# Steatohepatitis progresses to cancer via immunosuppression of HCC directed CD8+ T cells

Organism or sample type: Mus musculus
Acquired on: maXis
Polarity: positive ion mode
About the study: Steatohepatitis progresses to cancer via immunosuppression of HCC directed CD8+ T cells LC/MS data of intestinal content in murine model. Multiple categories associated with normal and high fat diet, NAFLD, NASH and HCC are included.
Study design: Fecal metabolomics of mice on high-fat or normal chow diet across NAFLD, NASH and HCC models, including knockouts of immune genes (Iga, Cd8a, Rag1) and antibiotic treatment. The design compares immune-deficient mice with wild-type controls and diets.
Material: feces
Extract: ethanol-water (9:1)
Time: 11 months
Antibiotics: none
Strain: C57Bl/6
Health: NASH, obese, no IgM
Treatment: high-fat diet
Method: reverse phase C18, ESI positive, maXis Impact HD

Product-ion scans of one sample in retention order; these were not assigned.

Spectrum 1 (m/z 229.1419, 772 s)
- s (> 50 %): 229.139
- m (10–50 %): 119.971, 120.977, 163.961, 181.972, 184.885, 189.112
- w (≤ 10 %): 123.115, 128.973, 147.090, 162.054

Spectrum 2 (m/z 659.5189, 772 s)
- s (> 50 %): 657.508, 659.523
- w (≤ 10 %): 101.071, 128.032, 233.191, 250.218, 285.218, 447.391, 462.347, 541.504, 559.434, 569.470, 569.493, 617.408, 618.424, 641.513, 656.491, 656.529

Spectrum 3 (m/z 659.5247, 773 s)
- s (> 50 %): 657.515, 659.522
- w (≤ 10 %): 122.099, 187.007, 189.010, 195.067, 198.975, 297.254, 519.419, 551.483, 559.432, 568.484, 569.480, 617.401, 621.409, 656.462, 656.494, 657.414

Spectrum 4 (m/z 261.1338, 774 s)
- s (> 50 %): 261.134
- m (10–50 %): 192.148
- w (≤ 10 %): 151.114, 152.988, 162.076, 200.118, 239.984

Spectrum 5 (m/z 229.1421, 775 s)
- s (> 50 %): 229.143
- m (10–50 %): 150.071, 163.969
- w (≤ 10 %): 86.057, 102.091, 149.072, 173.107, 181.974, 186.984, 190.098, 199.109, 200.092, 202.899, 214.878

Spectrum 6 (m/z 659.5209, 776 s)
- s (> 50 %): 659.524
- m (10–50 %): 657.515
- w (≤ 10 %): 101.072, 127.109, 130.976, 235.136, 301.221, 357.271, 365.189, 447.379, 471.230, 475.341, 519.411, 521.420, 576.460, 656.479, 656.532, 657.421

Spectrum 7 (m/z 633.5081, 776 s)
- s (> 50 %): 633.506
- m (10–50 %): 527.487, 630.516, 631.489
- w (≤ 10 %): 101.073, 235.132, 251.200, 307.263, 421.367, 509.475, 525.470, 526.471, 543.482, 544.480, 545.488, 612.518, 619.534, 631.430

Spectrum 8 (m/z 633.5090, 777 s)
- s (> 50 %): 633.508
- m (10–50 %): 630.509, 631.516
- w (≤ 10 %): 135.116, 235.135, 236.136, 335.268, 421.355, 515.485, 525.473, 527.484, 543.466, 545.482, 612.508, 613.510, 619.517, 629.553, 631.463

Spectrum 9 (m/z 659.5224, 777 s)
- s (> 50 %): 659.524
- m (10–50 %): 657.503
- w (≤ 10 %): 109.106, 171.111, 209.080, 219.035, 233.173, 235.131, 261.227, 305.257, 447.378, 491.374, 513.032, 519.406, 554.394, 594.505, 656.493, 657.397

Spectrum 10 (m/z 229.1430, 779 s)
- s (> 50 %): 229.142
- m (10–50 %): 148.089, 149.085, 202.103, 212.130
- w (≤ 10 %): 155.042, 162.911, 163.970, 190.083, 190.122, 190.906

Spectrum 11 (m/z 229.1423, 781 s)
- s (> 50 %): 229.142
- m (10–50 %): 163.967, 189.122, 204.994
- w (≤ 10 %): 95.085, 123.972, 128.108, 168.077, 175.109

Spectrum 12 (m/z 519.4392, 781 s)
- s (> 50 %): 519.439
- w (≤ 10 %): 97.104, 119.088, 123.115, 151.161, 217.198, 237.150, 263.133, 270.066, 308.307, 311.294, 402.341, 445.370, 463.372, 501.483, 517.293, 517.378, 517.417

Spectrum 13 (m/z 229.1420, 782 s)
- s (> 50 %): 229.142
- m (10–50 %): 189.116
- w (≤ 10 %): 119.972, 149.071, 183.975, 187.126, 211.123

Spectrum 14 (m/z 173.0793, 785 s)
- s (> 50 %): 173.080
- m (10–50 %): 151.944
- w (≤ 10 %): 146.052

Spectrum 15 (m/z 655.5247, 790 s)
- s (> 50 %): 653.505, 655.519
- m (10–50 %): 251.238, 308.254, 395.293, 413.307, 550.479, 637.514, 652.489
- w (≤ 10 %): 106.047, 162.915, 163.070, 166.928, 326.266, 330.272, 346.250, 355.275, 467.824

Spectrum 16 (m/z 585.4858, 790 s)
- s (> 50 %): 585.482
- m (10–50 %): 583.473
- w (≤ 10 %): 95.086, 157.105, 234.183, 235.132, 264.275, 273.226, 276.175, 310.265, 345.316, 355.343, 388.876, 485.416, 539.445, 553.067, 568.505, 582.453

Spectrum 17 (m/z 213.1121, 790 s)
- s (> 50 %): 213.114
- m (10–50 %): 153.159
- w (≤ 10 %): 117.050, 130.047, 196.095, 196.136

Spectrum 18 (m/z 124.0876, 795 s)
- s (> 50 %): 124.087
- w (≤ 10 %): 82.065

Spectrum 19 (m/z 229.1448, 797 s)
- s (> 50 %): 229.144
- m (10–50 %): 189.119
- w (≤ 10 %): 118.082, 149.951, 173.084, 211.133, 214.049

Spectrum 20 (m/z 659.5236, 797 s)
- s (> 50 %): 659.520
- m (10–50 %): 656.535, 657.508
- w (≤ 10 %): 118.087, 160.047, 217.084, 224.178, 225.039, 238.137, 355.254, 358.243, 378.276, 421.371, 569.496, 570.504, 619.405, 639.550, 655.530

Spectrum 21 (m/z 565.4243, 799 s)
- s (> 50 %): 565.418
- m (10–50 %): 173.093, 258.158, 264.272, 265.253, 282.276, 300.291, 405.379, 406.380, 423.388, 544.509, 545.500, 547.506, 562.445, 562.491, 563.463
- w (≤ 10 %): 387.369, 548.517

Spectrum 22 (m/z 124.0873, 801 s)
- s (> 50 %): 124.087
- m (10–50 %): 123.091, 124.040
- w (≤ 10 %): 123.055, 123.965

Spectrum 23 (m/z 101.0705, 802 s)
- s (> 50 %): 101.071
- w (≤ 10 %): 82.064

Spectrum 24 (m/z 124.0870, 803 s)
- s (> 50 %): 124.087
- w (≤ 10 %): 107.059

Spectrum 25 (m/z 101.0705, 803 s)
- s (> 50 %): 101.071
- m (10–50 %): 100.074

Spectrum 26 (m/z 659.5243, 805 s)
- s (> 50 %): 657.505, 659.519
- m (10–50 %): 656.526
- w (≤ 10 %): 160.047, 202.997, 213.138, 271.923, 296.295, 344.304, 356.227, 358.251, 405.352, 416.299, 495.279, 519.400, 570.514, 619.408, 656.441

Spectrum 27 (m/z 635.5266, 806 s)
- s (> 50 %): 635.522
- m (10–50 %): 493.384, 529.489, 632.531, 633.414, 633.502
- w (≤ 10 %): 115.966, 161.133, 261.220, 326.215, 527.480, 533.441, 546.486, 614.526, 615.524, 621.175, 632.469, 633.140

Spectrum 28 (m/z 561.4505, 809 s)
- s (> 50 %): 561.449
- m (10–50 %): 310.310
- w (≤ 10 %): 90.046, 107.088, 121.102, 175.034, 182.900, 199.146, 231.118, 258.152, 282.284, 328.335, 330.243, 383.355, 419.397, 539.744, 559.373, 559.515

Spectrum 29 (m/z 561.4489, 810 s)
- s (> 50 %): 561.448
- m (10–50 %): 559.391, 559.470
- w (≤ 10 %): 97.070, 109.101, 167.004, 173.094, 221.080, 249.227, 264.265, 282.295, 300.298, 310.315, 311.326, 327.340, 480.045, 527.484, 547.507

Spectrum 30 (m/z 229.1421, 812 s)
- s (> 50 %): 229.142
- m (10–50 %): 164.970
- w (≤ 10 %): 90.974, 117.955, 137.844, 145.951, 148.085, 158.958, 159.094, 163.967, 181.975, 184.886, 185.896, 186.983, 188.980, 190.117, 190.910, 203.074

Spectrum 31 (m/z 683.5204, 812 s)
- s (> 50 %): 683.519
- m (10–50 %): 681.508, 681.538
- w (≤ 10 %): 149.982, 173.132, 335.140, 359.317, 445.355, 610.481, 614.495, 623.114, 629.122, 679.237, 680.451, 680.511, 680.666, 680.714, 680.954

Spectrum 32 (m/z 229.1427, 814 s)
- s (> 50 %): 229.143
- m (10–50 %): 211.136
- w (≤ 10 %): 86.096, 90.978, 118.083, 119.975, 120.966, 121.974, 143.958, 145.955, 162.999, 181.976, 183.977, 184.893, 186.991, 187.990, 188.902, 189.981

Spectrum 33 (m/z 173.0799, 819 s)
- s (> 50 %): 173.080
- m (10–50 %): 88.080, 130.059, 157.127
- w (≤ 10 %): 166.087

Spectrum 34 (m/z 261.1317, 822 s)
- s (> 50 %): 261.135
- m (10–50 %): 155.090
- w (≤ 10 %): 123.088, 159.081, 179.115, 202.134, 233.111, 259.316

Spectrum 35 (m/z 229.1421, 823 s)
- s (> 50 %): 229.143
- m (10–50 %): 119.974
- w (≤ 10 %): 92.977, 130.086, 141.980, 145.954, 186.985, 215.152

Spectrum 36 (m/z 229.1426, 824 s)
- s (> 50 %): 229.140
- m (10–50 %): 141.983, 163.968, 186.983
- w (≤ 10 %): 148.090, 149.112, 159.964, 163.058, 165.960, 189.111

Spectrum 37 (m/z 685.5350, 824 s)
- s (> 50 %): 683.521, 685.539
- m (10–50 %): 101.069
- w (≤ 10 %): 132.104, 261.173, 264.275, 279.242, 307.705, 394.989, 428.695, 445.374, 475.573, 559.143, 609.481, 631.468, 682.492, 682.536, 683.693

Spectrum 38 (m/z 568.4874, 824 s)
- s (> 50 %): 326.269
- m (10–50 %): 99.083, 123.122, 164.924, 282.285, 327.266, 344.277, 454.278, 564.573, 565.424, 565.462, 565.563, 566.466, 566.541, 566.619, 568.482
- w (≤ 10 %): 429.320, 492.542

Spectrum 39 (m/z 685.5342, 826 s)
- s (> 50 %): 685.539
- m (10–50 %): 683.524
- w (≤ 10 %): 101.063, 102.128, 243.233, 302.171, 318.994, 510.333, 541.374, 545.395, 609.479, 609.520, 648.351, 666.796, 670.474, 681.768, 682.112, 682.564

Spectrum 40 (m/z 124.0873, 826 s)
- s (> 50 %): 124.087
- w (≤ 10 %): 107.067

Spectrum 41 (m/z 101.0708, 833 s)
- s (> 50 %): 101.070
- m (10–50 %): 100.076
- w (≤ 10 %): 100.114, 100.508

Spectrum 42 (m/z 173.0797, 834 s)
- s (> 50 %): 173.081
- m (10–50 %): 148.913, 156.113
- w (≤ 10 %): 130.049, 134.053

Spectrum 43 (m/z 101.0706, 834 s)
- s (> 50 %): 101.070
- m (10–50 %): 100.076
- w (≤ 10 %): 100.089, 100.512

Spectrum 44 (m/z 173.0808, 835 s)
- s (> 50 %): 173.079
- m (10–50 %): 130.062
- w (≤ 10 %): 129.953, 151.985

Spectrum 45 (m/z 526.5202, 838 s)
- s (> 50 %): 300.295, 526.521
- m (10–50 %): 254.286, 282.287, 286.275, 301.295, 523.594, 524.579
- w (≤ 10 %): 90.053, 165.093, 190.001, 224.049, 270.286, 296.299, 327.207, 338.335, 378.403, 506.532

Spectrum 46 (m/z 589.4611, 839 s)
- s (> 50 %): 589.458
- m (10–50 %): 587.504, 587.547
- w (≤ 10 %): 80.951, 81.064, 109.105, 116.976, 163.155, 216.140, 253.966, 309.333, 334.291, 376.331, 391.239, 429.379, 570.498, 586.489, 587.405

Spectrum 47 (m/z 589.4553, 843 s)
- s (> 50 %): 587.507, 587.548, 589.456
- w (≤ 10 %): 85.066, 111.119, 169.128, 193.109, 319.136, 352.256, 393.350, 440.362, 511.141, 519.051, 552.464, 570.515, 571.492, 586.520, 586.549

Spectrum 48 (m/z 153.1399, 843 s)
- s (> 50 %): 153.139
- w (≤ 10 %): 109.075

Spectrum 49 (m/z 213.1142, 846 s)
- s (> 50 %): 130.084, 213.115
- m (10–50 %): 153.150

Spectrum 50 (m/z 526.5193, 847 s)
- s (> 50 %): 526.520
- m (10–50 %): 270.298, 283.290, 300.289, 302.251, 493.555, 523.596, 524.589
- w (≤ 10 %): 145.102, 185.051, 254.291, 282.281, 283.256, 298.343, 390.070, 484.352, 494.171, 523.489

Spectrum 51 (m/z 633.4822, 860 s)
- s (> 50 %): 633.484
- m (10–50 %): 565.453, 631.476
- w (≤ 10 %): 267.141, 283.169, 308.157, 324.222, 325.186, 326.212, 445.255, 446.131, 482.537, 563.441, 566.457, 630.431, 630.508, 631.426, 631.597

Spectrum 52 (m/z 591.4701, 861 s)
- s (> 50 %): 591.477
- m (10–50 %): 588.513, 589.457, 589.521
- w (≤ 10 %): 109.099, 123.114, 149.135, 195.106, 226.962, 304.974, 328.312, 352.913, 548.525, 571.515, 572.513, 583.379, 588.557, 589.383

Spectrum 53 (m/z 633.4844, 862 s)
- s (> 50 %): 633.483
- m (10–50 %): 324.210, 565.459, 631.460
- w (≤ 10 %): 157.876, 255.131, 266.251, 296.334, 324.031, 393.413, 562.606, 566.463, 567.469, 577.486, 616.448, 630.519, 630.814, 631.549

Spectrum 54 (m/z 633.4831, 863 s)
- s (> 50 %): 633.484
- m (10–50 %): 267.136, 324.202, 326.220, 565.458, 631.521
- w (≤ 10 %): 90.979, 99.080, 245.241, 263.133, 325.203, 463.183, 537.493, 565.893, 566.461, 630.597, 631.385, 631.446

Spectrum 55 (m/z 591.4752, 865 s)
- s (> 50 %): 589.522, 591.471
- m (10–50 %): 588.546, 589.457
- w (≤ 10 %): 137.134, 177.168, 195.105, 216.922, 221.120, 222.209, 247.073, 443.380, 449.392, 479.241, 547.507, 571.516, 588.369, 589.378

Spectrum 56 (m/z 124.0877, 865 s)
- s (> 50 %): 124.087
- w (≤ 10 %): 82.055

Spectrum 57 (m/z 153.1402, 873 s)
- s (> 50 %): 153.140
- w (≤ 10 %): 112.077

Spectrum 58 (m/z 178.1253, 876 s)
- s (> 50 %): 178.126
- m (10–50 %): 119.051
- w (≤ 10 %): 91.053, 96.080, 120.052, 122.057, 138.106, 150.097, 159.091, 161.107, 176.124

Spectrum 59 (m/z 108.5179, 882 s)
- s (> 50 %): 87.004, 96.011, 98.013
- m (10–50 %): 88.947, 97.010, 102.852, 104.016, 106.014
- w (≤ 10 %): 89.010, 90.946, 95.996, 105.018

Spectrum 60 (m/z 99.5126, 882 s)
- s (> 50 %): 97.009
- m (10–50 %): 87.004, 88.005, 89.001, 96.008, 98.008
- w (≤ 10 %): 79.997, 90.945, 93.002, 95.964

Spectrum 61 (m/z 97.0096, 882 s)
- s (> 50 %): 87.003
- m (10–50 %): 85.005

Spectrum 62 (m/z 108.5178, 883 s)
- s (> 50 %): 87.003, 96.009
- m (10–50 %): 77.999, 86.003, 90.948, 95.011, 97.009, 98.014, 105.014
- w (≤ 10 %): 83.998, 88.022, 89.000, 95.030, 97.951, 99.015, 99.945, 105.030, 106.014

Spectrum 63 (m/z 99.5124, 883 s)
- s (> 50 %): 97.009
- m (10–50 %): 87.004, 88.003, 96.009, 98.007
- w (≤ 10 %): 77.999, 78.998, 79.997, 83.999, 87.966, 88.023, 89.003, 90.946, 92.002, 95.969

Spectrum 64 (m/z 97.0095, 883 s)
- s (> 50 %): 87.004
- m (10–50 %): 89.009, 90.954, 94.020, 97.009

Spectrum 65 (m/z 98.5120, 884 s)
- s (> 50 %): 87.004, 96.008
- m (10–50 %): 86.005, 88.003, 97.010
- w (≤ 10 %): 79.002, 79.998, 89.007, 90.947, 95.016

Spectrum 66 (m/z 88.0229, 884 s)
- s (> 50 %): 86.006
- m (10–50 %): 74.935, 78.000, 82.034

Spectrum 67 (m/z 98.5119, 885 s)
- s (> 50 %): 87.003, 96.008
- m (10–50 %): 78.000, 88.003, 95.010, 97.009
- w (≤ 10 %): 78.983, 86.932, 88.025, 88.998, 89.992, 90.947

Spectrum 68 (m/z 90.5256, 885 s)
- s (> 50 %): 87.004
- m (10–50 %): 88.004, 88.021
- w (≤ 10 %): 77.986, 78.002, 79.016, 85.900, 87.110

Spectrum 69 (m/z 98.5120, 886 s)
- s (> 50 %): 96.009
- m (10–50 %): 77.998, 86.958, 87.005, 87.988, 91.006, 95.009, 97.010
- w (≤ 10 %): 75.988, 88.002

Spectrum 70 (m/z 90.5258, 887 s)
- s (> 50 %): 87.003
- m (10–50 %): 88.003, 88.023
- w (≤ 10 %): 79.018, 82.010, 82.996

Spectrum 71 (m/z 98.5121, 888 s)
- s (> 50 %): 87.004, 96.009
- w (≤ 10 %): 77.001, 78.996, 86.007, 87.093, 87.114, 88.957, 90.949, 95.008

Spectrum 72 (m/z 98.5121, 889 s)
- s (> 50 %): 87.004, 96.009
- m (10–50 %): 78.000
- w (≤ 10 %): 83.001, 86.006, 88.003, 88.021, 90.948, 95.017, 95.916, 96.917, 97.011

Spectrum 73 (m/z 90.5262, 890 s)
- s (> 50 %): 87.004
- w (≤ 10 %): 77.997, 79.000, 82.995, 83.999, 85.002, 87.083, 88.003, 88.020, 89.011

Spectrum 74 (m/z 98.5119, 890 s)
- s (> 50 %): 87.003, 96.009
- m (10–50 %): 86.006
- w (≤ 10 %): 77.997, 82.994, 88.003, 88.025, 88.949, 90.947, 95.011, 97.011
